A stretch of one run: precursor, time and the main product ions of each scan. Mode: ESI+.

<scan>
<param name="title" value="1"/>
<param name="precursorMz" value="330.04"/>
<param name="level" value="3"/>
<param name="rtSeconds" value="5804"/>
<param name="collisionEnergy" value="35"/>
<peak_mz>212.9244 213.7956 217.0121 269.3090 270.0698 272.8006 273.9404</peak_mz>
<I>51 45 30 32 43 52 100</I>
</scan>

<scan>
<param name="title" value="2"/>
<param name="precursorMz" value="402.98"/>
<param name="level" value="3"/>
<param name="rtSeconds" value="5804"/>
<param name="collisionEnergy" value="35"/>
<peak_mz>273.0414 328.8115 341.0106 351.8547 361.3856</peak_mz>
<I>38 100 6 12 47</I>
</scan>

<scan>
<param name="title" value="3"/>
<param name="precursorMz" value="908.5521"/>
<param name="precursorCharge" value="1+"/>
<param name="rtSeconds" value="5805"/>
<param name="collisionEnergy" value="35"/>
<peak_mz>271.8767 329.2441 330.1295 354.1868 434.3337 477.3862 683.2471 787.3573 788.4106 829.1318 848.2590 864.8823 891.4335 892.3540</peak_mz>
<I>9 12 5 6 4 7 8 42 23 8 4 6 89 100</I>
</scan>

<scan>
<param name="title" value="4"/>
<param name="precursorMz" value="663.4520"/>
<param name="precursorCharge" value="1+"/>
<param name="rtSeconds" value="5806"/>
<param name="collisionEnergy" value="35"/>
<peak_mz>495.2582 551.3207 607.3172</peak_mz>
<I>4 47 100</I>
</scan>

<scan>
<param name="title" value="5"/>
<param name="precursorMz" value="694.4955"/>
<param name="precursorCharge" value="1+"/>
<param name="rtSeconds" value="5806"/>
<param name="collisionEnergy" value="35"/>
<peak_mz>663.3683</peak_mz>
<I>100</I>
</scan>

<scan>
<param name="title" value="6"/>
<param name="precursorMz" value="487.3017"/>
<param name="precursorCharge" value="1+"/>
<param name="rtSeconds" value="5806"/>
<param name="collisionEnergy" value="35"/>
<peak_mz>255.1147 296.9055 314.2371 403.1994 407.1945 420.2744 423.2548 426.2371 427.3627 428.1328 430.6877 431.4272 432.0358 434.0970 441.0639 443.0744 469.2049 470.4435</peak_mz>
<I>12 15 6 87 7 7 16 8 5 15 10 13 9 10 14 10 100 7</I>
</scan>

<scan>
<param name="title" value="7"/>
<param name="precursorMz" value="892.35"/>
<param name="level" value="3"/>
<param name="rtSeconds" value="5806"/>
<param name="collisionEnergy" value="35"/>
<peak_mz>311.3950 327.2458 330.1769 440.8505 477.5499 520.3427 583.5635 684.5507 744.5104 787.3590 791.2014 848.3570</peak_mz>
<I>18 19 18 9 31 21 40 23 59 100 15 19</I>
</scan>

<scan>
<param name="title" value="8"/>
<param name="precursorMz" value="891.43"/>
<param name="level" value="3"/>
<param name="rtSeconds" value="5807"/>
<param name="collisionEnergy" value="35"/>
<peak_mz>355.5527 477.2192 816.3943</peak_mz>
<I>39 100 61</I>
</scan>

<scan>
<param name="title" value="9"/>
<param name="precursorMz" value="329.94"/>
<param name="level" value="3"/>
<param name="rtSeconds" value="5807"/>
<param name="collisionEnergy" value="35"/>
<peak_mz>157.7344 217.9983 259.9206 269.7711 273.9385</peak_mz>
<I>21 44 15 67 100</I>
</scan>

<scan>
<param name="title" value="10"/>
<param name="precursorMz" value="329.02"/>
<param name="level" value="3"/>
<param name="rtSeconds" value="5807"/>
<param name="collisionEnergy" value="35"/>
<peak_mz>217.3853 251.5668 272.2776 272.9857</peak_mz>
<I>52 17 77 100</I>
</scan>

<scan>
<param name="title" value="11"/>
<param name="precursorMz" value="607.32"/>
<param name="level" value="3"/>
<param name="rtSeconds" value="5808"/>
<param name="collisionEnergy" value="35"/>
<peak_mz>495.3753 551.3741</peak_mz>
<I>40 100</I>
</scan>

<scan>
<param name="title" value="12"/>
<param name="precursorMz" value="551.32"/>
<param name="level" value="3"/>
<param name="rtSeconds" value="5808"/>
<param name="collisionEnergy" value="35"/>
<peak_mz>495.2763</peak_mz>
<I>100</I>
</scan>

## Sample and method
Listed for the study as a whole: food metagenome, blank sample
Instrument: LTQ-FT (Thermo Fisher Scientific)
Sample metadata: food: Honey; organism: food metagenome
Data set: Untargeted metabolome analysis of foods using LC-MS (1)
